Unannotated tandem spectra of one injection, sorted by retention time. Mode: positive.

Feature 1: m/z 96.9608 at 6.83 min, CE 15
mz,intensity
66.2162,999
63.3938,671
81.8909,612
79.5486,507
54.1065,462
62.1416,433
80.6939,403
65.5067,283
77.9986,283
80.2363,269
71.8690,253
72.0092,250
91.3595,224
83.7618,209

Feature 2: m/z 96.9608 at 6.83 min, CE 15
mz,intensity
74.8321,999

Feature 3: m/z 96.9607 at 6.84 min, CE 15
mz,intensity
62.2854,999
81.7744,619
54.5523,523
72.7064,523
56.9724,357
66.4164,333

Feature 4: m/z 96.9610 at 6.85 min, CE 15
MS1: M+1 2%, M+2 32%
mz,intensity
80.0347,999
50.9599,708
73.9556,375
71.0314,351
53.9930,312

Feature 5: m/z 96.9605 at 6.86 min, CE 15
mz,intensity
90.0350,999
91.0638,423
61.8996,193
89.8860,163

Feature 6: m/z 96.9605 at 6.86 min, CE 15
mz,intensity
55.7628,999
55.8101,525

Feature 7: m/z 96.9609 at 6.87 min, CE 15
mz,intensity
73.6430,999
78.3702,402
58.9734,382
81.5631,272
56.4668,260

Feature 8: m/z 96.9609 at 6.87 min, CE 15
mz,intensity
69.5176,999
57.7935,59
78.8724,43

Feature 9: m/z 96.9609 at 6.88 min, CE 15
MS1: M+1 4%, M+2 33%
mz,intensity
69.1286,999
57.6621,768
85.8242,522
52.6035,486
63.5910,352
50.9296,307

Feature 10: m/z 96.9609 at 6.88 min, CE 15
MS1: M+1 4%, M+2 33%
mz,intensity
58.2528,999
53.7590,971
73.1800,666
53.3448,642
82.9667,404

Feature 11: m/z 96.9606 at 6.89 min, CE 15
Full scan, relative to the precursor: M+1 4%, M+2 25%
mz,intensity
58.7227,999
72.5610,929
82.7599,929
74.1670,837
68.5845,674
58.9421,650
58.9772,650
83.3208,627
84.1080,604

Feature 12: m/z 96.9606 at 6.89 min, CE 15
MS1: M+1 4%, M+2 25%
mz,intensity
71.3392,999

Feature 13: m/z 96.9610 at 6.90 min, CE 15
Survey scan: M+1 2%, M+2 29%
mz,intensity
68.6952,999
89.3783,768
80.1521,727
64.6308,634
86.8574,615
54.4626,577
58.3796,513
89.1087,480
66.3660,403
56.7026,365
75.3126,365

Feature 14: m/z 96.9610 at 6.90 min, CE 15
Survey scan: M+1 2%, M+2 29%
mz,intensity
54.5668,999
88.9887,713

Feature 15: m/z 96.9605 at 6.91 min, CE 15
mz,intensity
81.8022,999
72.5598,974
50.4851,911
75.5668,619
62.7171,594
60.5748,544
63.6571,367
60.4283,354
70.1409,354
73.3301,234
54.0918,215
56.5779,190
79.2883,190

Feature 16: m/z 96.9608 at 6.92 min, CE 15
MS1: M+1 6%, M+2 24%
mz,intensity
61.5974,999
70.6947,985
85.5933,670
70.1127,561
54.2335,452
93.1662,438
58.7765,424
68.3711,391
53.3507,383
69.7952,328
93.7874,315
63.9557,301
60.0878,274
57.9902,233

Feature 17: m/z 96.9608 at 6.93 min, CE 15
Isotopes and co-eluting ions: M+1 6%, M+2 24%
mz,intensity
73.4480,999

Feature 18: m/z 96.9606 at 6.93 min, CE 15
mz,intensity
74.0312,999
93.9821,535
64.0799,447
53.9579,262

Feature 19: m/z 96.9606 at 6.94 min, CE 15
mz,intensity
83.7109,999
62.4621,468

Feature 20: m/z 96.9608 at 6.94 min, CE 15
mz,intensity
93.4176,999
69.7725,749
65.9585,748
84.2698,733
83.0295,633
51.4464,599
78.4544,516
71.6327,366
70.2507,326
83.7136,283
61.4827,250
54.4140,233

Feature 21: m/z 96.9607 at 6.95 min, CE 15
mz,intensity
81.9577,999
87.5185,571
50.6992,373
62.1012,341
72.7902,261
92.3011,246
51.0529,214
70.4089,206
88.0407,134
55.5818,127

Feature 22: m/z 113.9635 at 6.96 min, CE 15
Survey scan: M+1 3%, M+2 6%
mz,intensity
99.0840,999
57.1524,577

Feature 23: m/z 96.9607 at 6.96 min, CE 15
mz,intensity
90.2849,999
94.8868,794

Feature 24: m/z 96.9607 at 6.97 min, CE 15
mz,intensity
50.0270,999
59.3472,714
92.2325,671
87.8632,471
90.7666,278
59.8517,250
66.4258,250
54.8817,234
51.5468,197
50.5844,193
56.1015,193
50.5591,185
79.5050,185
68.2699,171

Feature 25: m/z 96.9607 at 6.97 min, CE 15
mz,intensity
78.5528,999

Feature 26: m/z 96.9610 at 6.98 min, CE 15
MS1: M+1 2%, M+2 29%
mz,intensity
58.1752,999
81.1304,728
85.9862,691
53.4885,432
92.4232,370
60.6852,345
52.0643,329
73.4856,271
63.5634,185
80.2261,185

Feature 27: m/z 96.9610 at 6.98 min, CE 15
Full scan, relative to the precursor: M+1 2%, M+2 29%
mz,intensity
96.7354,999

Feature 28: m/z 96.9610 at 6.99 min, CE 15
mz,intensity
61.0086,999
70.0454,443
67.9147,288
77.9235,288
91.8692,268

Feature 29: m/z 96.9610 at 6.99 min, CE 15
mz,intensity
54.3680,999
93.1904,866
87.1999,438

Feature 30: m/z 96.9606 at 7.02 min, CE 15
mz,intensity
73.1461,999
89.7952,643
55.8232,515
69.9938,495
79.2681,307
57.5913,277
75.7878,277
73.8550,256
51.4642,208
68.9168,168

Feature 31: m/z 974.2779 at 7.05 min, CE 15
mz,intensity
939.9785,999
645.3057,932
932.9472,921
944.7255,882
829.4202,843
954.7295,826
890.8318,793
958.4828,760
969.3374,698
118.1419,653
822.0092,653
922.4269,648
887.2451,614
70.0645,586

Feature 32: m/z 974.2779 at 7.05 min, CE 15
mz,intensity
386.2351,999
801.6335,891
298.1371,866
947.6779,847
971.8024,832
967.8676,725
919.1997,720
787.2192,656
925.8909,636
645.3035,617
854.4436,612
853.9585,597
931.6726,592
959.5268,583

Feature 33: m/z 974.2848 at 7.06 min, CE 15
mz,intensity
974.2888,999
804.4015,315
954.7355,238
838.7427,218
219.2588,185
645.2994,165
853.7772,151
959.2326,142
958.9882,137
971.2939,137
900.8436,136
828.9300,125
958.4990,116
853.9295,114

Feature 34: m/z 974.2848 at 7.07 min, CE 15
mz,intensity
853.9467,999
966.8760,762
974.2985,736
417.3796,624
945.4874,572
739.4014,556
804.8930,556
804.4259,553
319.2795,549
645.3018,533
953.7362,497
954.9717,486
971.4729,474
829.6843,462

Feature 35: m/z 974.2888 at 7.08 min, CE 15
mz,intensity
974.2824,999
139.1367,659
944.2800,262
235.0893,260
829.1796,253
823.4636,244
919.2358,196
912.7208,194
944.4722,190
970.6186,176
970.4879,166
966.8930,149
972.5457,148
943.6672,147

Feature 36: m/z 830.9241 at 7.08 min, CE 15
mz,intensity
830.9192,999
825.2602,564
786.5957,543
824.5049,518
648.7003,458
737.6731,439
639.5975,389
812.8251,359
796.4178,338
778.4197,322
789.4131,315
229.0418,310
778.3994,296
824.7485,294

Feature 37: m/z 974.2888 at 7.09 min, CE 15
mz,intensity
974.2916,999
958.5008,363
829.9299,345
943.6991,300
829.4316,261
944.4860,231
944.2220,227
734.1497,208
645.3017,204
681.5421,204
970.8874,188
972.5012,186
945.4860,174
847.1888,173

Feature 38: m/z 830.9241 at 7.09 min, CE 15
mz,intensity
120.0800,999
84.0818,956
778.8015,952
826.2110,905
819.6423,892
809.0876,789
805.7419,712
750.9380,553
798.4506,553
828.2076,540
791.5801,536
801.8072,532
808.7665,523
828.4249,519

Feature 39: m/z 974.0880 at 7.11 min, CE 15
mz,intensity
974.0859,999
944.7260,557
944.6727,446
945.2282,424
944.4866,417
235.0927,347
947.4786,312
970.8757,256
971.0256,254
298.1336,246
829.9213,238
959.2391,230
120.0811,229
217.0805,229

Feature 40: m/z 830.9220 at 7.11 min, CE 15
mz,intensity
770.0529,999
768.1243,878
823.8274,643
812.6243,627
745.2391,608
778.4012,599
129.1019,591
809.0856,582
120.0796,562
829.3033,536
778.8127,533
825.4333,495
768.1548,481
805.7430,449

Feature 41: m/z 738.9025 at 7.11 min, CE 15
mz,intensity
633.9922,999
407.6942,931
735.7565,809
171.1103,779
736.7590,736
622.1298,673
734.3908,658
110.0708,624
708.0820,614
641.8658,590
687.1628,546
700.1877,541
606.1367,492
729.3865,487

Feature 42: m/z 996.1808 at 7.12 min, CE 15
mz,intensity
676.6295,999
973.2499,999
975.2467,780
973.8804,659
973.0119,655
966.6926,625
946.4890,599
931.1175,584
645.2993,562
982.2491,533
969.9950,500
960.2974,466
989.2332,466
919.2460,462

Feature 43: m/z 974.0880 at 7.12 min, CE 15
mz,intensity
974.0911,999
817.6707,367
944.7431,351
944.2418,333
944.7268,315
804.6514,299
959.4907,260
919.4738,226
970.3673,218
944.9870,203
944.4714,197
828.9163,194
958.8524,190
954.7338,186

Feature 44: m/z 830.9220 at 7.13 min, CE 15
mz,intensity
129.1020,999
298.1395,642
227.1007,620
759.6487,568
827.9379,559
770.2180,549
777.0050,500
823.8210,500
136.0762,477
828.0734,475
779.0051,472
797.9064,447
791.0011,441
779.2007,438

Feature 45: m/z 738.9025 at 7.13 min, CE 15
mz,intensity
724.3987,999
729.0082,997
694.8436,984
732.2338,935
639.1442,841
699.5187,822
728.0187,810
415.1941,798
699.8130,741
513.5617,729
736.3450,692
485.3978,679
728.5763,648
167.0899,642

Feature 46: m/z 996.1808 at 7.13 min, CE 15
mz,intensity
973.0046,999
973.0248,710
984.4553,638
919.9770,634
987.4982,602
792.3663,589
858.4453,543
832.9288,509
972.7475,482
986.7697,444
977.5092,433
896.1456,429
844.1025,422
883.6945,410

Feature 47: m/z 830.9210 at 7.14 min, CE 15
mz,intensity
778.1965,999
809.0337,972
820.6311,844
771.4025,757
823.8271,685
778.3217,640
822.7044,604
828.0985,598
813.4268,595
209.1033,581
812.4125,536
810.2180,531
815.3990,504
778.3996,490

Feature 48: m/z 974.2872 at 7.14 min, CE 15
mz,intensity
974.2860,999
955.4942,401
927.4744,355
298.1395,302
965.2050,301
883.9880,274
805.2020,266
971.5737,244
645.3056,240
944.2767,237
944.7295,228
919.9685,201
944.2419,194
943.8808,191

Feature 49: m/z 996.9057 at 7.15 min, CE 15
mz,intensity
996.9073,999
227.1032,253
982.5099,220
972.9880,211
829.2775,189
645.3100,185
983.2604,183
972.7394,159
801.2625,157
848.2773,154
901.4875,149
988.8554,146
900.8140,142
857.7092,141

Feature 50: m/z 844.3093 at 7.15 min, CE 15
mz,intensity
844.3093,999
837.8144,817
782.0103,777
839.9459,521
813.0902,471
759.2560,467
842.2213,457
756.8934,444
777.4138,424
825.6039,424
815.6816,400
701.9521,383
837.1042,377
796.6017,370

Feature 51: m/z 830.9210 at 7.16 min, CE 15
mz,intensity
786.4058,999
816.9040,274
786.2013,256
809.2279,245
782.5964,239
752.3719,229
525.3205,226
778.1962,226
779.0174,216
646.7014,213
713.6017,213
167.0822,211
813.0325,210
812.4180,207

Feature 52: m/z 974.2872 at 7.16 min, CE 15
mz,intensity
974.2878,999
853.9519,424
959.5741,378
958.7263,277
944.7196,266
947.5054,239
919.4667,228
971.8633,225
944.7449,206
298.1370,196
944.9954,184
927.9525,183
918.9746,180
227.0998,174

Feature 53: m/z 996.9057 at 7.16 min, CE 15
mz,intensity
987.0000,999
976.8474,670
720.2676,632
982.7643,578
920.6614,552
916.0119,514
948.2429,485
511.3269,466
996.9188,433
833.1763,425
970.2841,425
987.2609,421
941.7250,415
977.4587,389

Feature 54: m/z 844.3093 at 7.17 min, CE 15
mz,intensity
816.0973,999
844.3063,971
818.6735,667
835.3915,618
825.2694,487
839.7365,450
825.4423,428
86.0966,412
814.2401,383
669.9819,377
842.0195,372
825.5993,364
675.7817,359
797.7465,351

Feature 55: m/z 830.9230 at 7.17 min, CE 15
mz,intensity
736.4933,999
825.7103,895
805.3820,772
773.0569,758
814.4008,639
827.0165,615
782.8530,608
761.6677,579
825.9636,577
820.6191,555
810.7785,520
807.0525,497
827.3190,497
808.5859,491

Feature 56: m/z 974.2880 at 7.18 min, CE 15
mz,intensity
974.2870,999
752.3892,544
868.1270,482
845.8466,474
919.7299,469
943.8715,427
954.7488,422
925.7449,394
954.4824,332
804.4068,330
802.1290,325
972.4967,319
890.7077,315
504.6559,287

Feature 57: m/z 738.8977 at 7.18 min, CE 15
mz,intensity
734.1099,999
707.6620,914
642.7819,776
724.9385,772
725.6610,683
717.9717,674
713.0439,660
110.0709,614
704.9913,568
84.0806,565
383.7487,509
723.9656,506
665.2142,493
729.7113,480

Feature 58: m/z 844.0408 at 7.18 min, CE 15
mz,intensity
825.3335,999
815.8981,995
828.3172,853
798.3831,791
838.5029,791
755.7421,654
822.9305,654
819.1230,557
814.9248,530
831.4606,530
129.1024,508
723.8655,482
110.0692,477
758.0839,460

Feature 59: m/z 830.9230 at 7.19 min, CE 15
mz,intensity
298.1358,999
778.3900,968
819.5484,912
809.0864,851
825.4299,842
786.6123,825
746.7772,820
808.6232,773
812.8304,764
828.5826,746
786.4000,725
799.5994,681
770.4039,673
815.6113,647

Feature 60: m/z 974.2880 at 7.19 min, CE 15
mz,intensity
805.1643,999
944.9828,626
974.2940,471
932.7134,459
941.6384,459
955.1547,453
785.3577,370
954.7247,367
312.2108,341
919.7141,326
971.2963,312
169.1330,309
920.9832,292
967.4783,280

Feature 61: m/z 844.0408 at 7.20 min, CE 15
mz,intensity
841.8853,999
811.4238,820
829.0234,800
816.6049,681
831.8890,626
801.0141,566
533.2487,547
828.0483,537
829.9235,532
731.1608,517
785.2568,507
840.2361,507
754.4319,452
816.7119,452

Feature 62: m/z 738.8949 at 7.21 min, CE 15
mz,intensity
723.9618,999
681.6613,860
719.9636,701
724.3852,674
677.2949,506
708.0901,501
724.2473,498
665.2254,481
734.2401,451
722.6195,442
677.8889,437
681.3186,434
695.7977,426
389.2043,387

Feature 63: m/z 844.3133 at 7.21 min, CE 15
mz,intensity
816.0969,999
795.3839,605
844.3070,591
812.7731,542
820.2493,526
837.3888,518
623.4073,510
813.3434,461
833.1708,456
774.9600,453
700.0569,432
598.1616,421
773.9828,418
577.6796,402

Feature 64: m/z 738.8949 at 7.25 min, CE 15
mz,intensity
734.4010,999
720.5361,962
452.7113,950
706.9849,828
110.0706,774
509.5962,725
529.2497,725
129.1026,700
729.6421,700
131.1004,652
658.3270,646
699.5154,609
723.9389,609
515.9369,597

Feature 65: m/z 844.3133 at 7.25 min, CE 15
mz,intensity
836.7882,999
837.4398,932
789.8641,904
746.1266,859
783.8810,837
86.0959,787
796.4077,775
610.0171,708
799.2006,697
823.4575,670
804.4390,619
766.4144,614
280.1231,580
842.0280,530

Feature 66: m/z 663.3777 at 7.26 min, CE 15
mz,intensity
648.1833,999
84.0819,996
636.9705,966
646.5812,833
459.5139,713
630.7961,539
236.8340,518
557.9688,507
142.8253,500
231.1924,481
659.7736,461
71.0719,452
390.1036,442
129.0997,432

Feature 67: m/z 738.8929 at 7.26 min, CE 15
mz,intensity
685.2279,999
677.8035,667
703.2174,534
706.5783,513
673.3862,506
721.4746,493
356.7247,472
719.8115,469
663.6146,455
705.3629,455
725.0740,410
416.8560,397
638.9630,383
110.0710,373

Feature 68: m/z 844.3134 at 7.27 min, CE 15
mz,intensity
844.3074,999
823.5076,939
837.3660,728
779.2366,693
834.4634,684
738.3976,681
776.4145,614
842.0186,602
794.0100,514
735.1365,460
753.9797,454
829.2966,428
811.8706,416
794.7678,400

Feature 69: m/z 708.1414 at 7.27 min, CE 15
mz,intensity
664.5676,999
705.2178,923
669.3596,788
703.1877,726
698.6287,708
86.0953,621
614.7188,618
697.8290,596
636.6828,574
411.2412,533
249.7395,519
673.5549,515
703.9604,515
698.6152,493

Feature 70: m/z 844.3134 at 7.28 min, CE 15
mz,intensity
844.3065,999
784.8970,618
752.5845,593
842.2416,465
565.7334,421
842.0373,393
704.6987,351
490.2344,329
809.6863,307
817.7957,287
811.6778,276
842.4078,274
586.7902,271
839.3045,267

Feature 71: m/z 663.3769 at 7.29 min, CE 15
mz,intensity
608.9752,999
663.3707,963
129.1028,910
576.9456,731
593.1603,687
84.0811,675
615.9950,654
660.1685,643
553.4995,626
660.3657,617
646.6122,599
660.4390,593
208.2078,516
653.7926,489

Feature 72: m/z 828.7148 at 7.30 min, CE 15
mz,intensity
828.7127,999
809.3318,503
827.0732,488
806.6358,453
753.4725,424
822.8984,361
702.3824,358
821.3064,330
824.9683,327
608.9489,325
663.2944,306
680.6469,288
763.3510,281
710.5543,277

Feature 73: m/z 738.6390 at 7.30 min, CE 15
mz,intensity
129.1005,999
675.0313,952
635.6539,879
634.2141,849
664.9319,756
712.5505,643
713.9061,629
618.8477,609
712.5720,569
681.3541,539
718.1143,520
727.8204,516
715.8032,513
587.9979,496

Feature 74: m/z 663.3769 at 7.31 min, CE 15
mz,intensity
636.5652,999
594.5768,956
659.9813,794
636.9753,782
84.0803,714
459.5121,682
589.5567,645
660.0342,645
643.1179,633
561.4452,614
110.0697,602
608.5977,596
629.3828,565
585.7404,559

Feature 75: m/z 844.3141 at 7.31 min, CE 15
mz,intensity
683.2531,999
837.8811,908
825.5721,868
500.9830,808
824.4238,808
394.7191,789
785.7513,741
790.7285,673
839.7801,605
637.1266,601
766.9748,597
759.8943,589
839.4047,589
827.4213,561

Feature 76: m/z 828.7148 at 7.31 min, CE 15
mz,intensity
828.7113,999
718.7944,664
776.9207,483
799.6381,472
703.3802,385
825.4437,381
782.9999,375
822.6425,351
764.0896,321
727.7366,306
185.1272,296
755.0355,294
736.7772,287
792.5574,287

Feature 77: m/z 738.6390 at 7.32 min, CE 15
mz,intensity
734.1079,999
691.1099,854
646.5255,766
715.2002,741
691.6028,661
704.2380,639
734.9025,603
708.8026,599
676.3315,592
736.6580,585
577.8975,578
730.6771,574
688.3832,559
129.1028,549

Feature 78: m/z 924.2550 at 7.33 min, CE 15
mz,intensity
884.8447,999
555.1020,979
921.4948,777
859.3765,662
856.8740,653
829.5397,602
665.8062,585
811.4011,572
916.4315,538
903.1134,532
902.4844,515
846.2850,488
922.1703,458
138.0893,447

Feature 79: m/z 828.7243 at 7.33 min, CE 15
mz,intensity
828.7174,999
759.4448,970
816.3857,939
669.3800,897
825.0836,843
738.0192,837
824.3358,802
795.9698,790
822.5345,726
781.7324,692
770.7319,657
778.1036,600
710.1683,587
86.0962,550

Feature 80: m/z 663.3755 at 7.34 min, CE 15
mz,intensity
158.0991,999
627.7440,733
660.1676,651
585.9436,585
632.6873,581
175.9333,565
659.7773,516
569.4210,491
639.8649,479
658.1188,471
660.3801,413
628.8590,401
633.1636,393
129.1003,392

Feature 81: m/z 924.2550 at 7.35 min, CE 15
mz,intensity
921.0432,999
906.2305,887
860.7608,702
872.1805,587
825.4326,584
911.5342,550
796.5415,547
811.0366,547
858.1448,539
801.5441,527
629.2707,488
891.8244,458
904.2544,446
826.1095,432

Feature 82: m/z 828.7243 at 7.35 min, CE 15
mz,intensity
814.0481,999
796.6038,616
810.7066,605
811.5352,588
649.7261,582
129.1014,570
757.3082,553
729.7393,542
821.3755,538
815.9176,488
773.0206,485
822.0854,472
720.1616,449
803.2532,431

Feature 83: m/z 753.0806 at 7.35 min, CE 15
mz,intensity
672.6568,999
677.3038,744
749.8936,630
674.5747,614
749.3942,585
672.5740,523
711.7499,519
506.3006,503
724.3807,503
592.8008,486
110.0697,485
744.4171,469
535.2776,459
725.3954,456

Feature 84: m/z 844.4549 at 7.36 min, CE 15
mz,intensity
798.5818,999
819.5049,751
841.3033,723
827.6619,703
821.7459,597
836.5963,498
823.0849,477
839.3699,463
755.4448,455
778.8999,420
819.7903,373
839.4321,333
814.8128,328
842.8845,327

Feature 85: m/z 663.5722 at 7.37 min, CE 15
mz,intensity
129.1011,999
84.0800,926
643.8442,903
653.0266,898
591.9509,834
651.9496,819
72.0809,769
617.6088,769
599.1515,750
595.4109,714
623.1807,612
545.4590,594
636.9769,576
644.1335,552

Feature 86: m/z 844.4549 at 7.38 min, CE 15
mz,intensity
844.4523,999
842.1074,535
803.2357,529
810.6259,526
764.4582,499
786.8870,457
821.0241,457
838.0587,455
788.9520,451
621.4463,417
820.0104,411
642.1356,392
779.8008,388
758.9725,369

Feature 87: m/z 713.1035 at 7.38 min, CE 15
mz,intensity
562.2932,999
678.9554,721
708.2333,714
595.1028,694
624.2587,604
515.7193,580
699.3564,539
129.1009,508
609.5206,494
704.6755,477
703.2806,460
628.0325,426
680.3388,374
704.0863,374

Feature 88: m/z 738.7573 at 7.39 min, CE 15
mz,intensity
717.5469,999
617.7442,866
707.6547,846
666.0545,756
684.5105,729
666.0094,639
714.9438,623
733.8788,623
678.8444,603
592.3408,498
631.3306,494
723.8152,494
717.5135,490
696.2245,478

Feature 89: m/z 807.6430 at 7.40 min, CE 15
mz,intensity
734.0643,999
785.7867,805
793.0426,724
754.5980,681
800.4031,545
758.6602,502
787.7413,483
709.3281,450
805.7465,427
778.1283,421
802.0902,399
764.7755,392
725.2036,389
695.4691,376

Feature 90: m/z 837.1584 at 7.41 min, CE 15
mz,intensity
832.7540,999
731.4536,863
812.3525,843
786.3612,839
748.2173,805
830.6903,679
806.9337,675
832.8121,590
829.0366,578
835.1707,554
830.0085,550
835.2926,528
832.9552,526
193.8562,522

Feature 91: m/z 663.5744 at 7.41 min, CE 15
mz,intensity
562.4673,999
660.1675,790
612.2042,779
660.5664,779
84.0813,761
661.5177,749
614.1481,714
591.9391,709
636.0559,691
607.1537,685
377.2443,668
497.6048,668
637.3831,668
466.7253,656

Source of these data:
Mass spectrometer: Waters SYNAPT G2-S
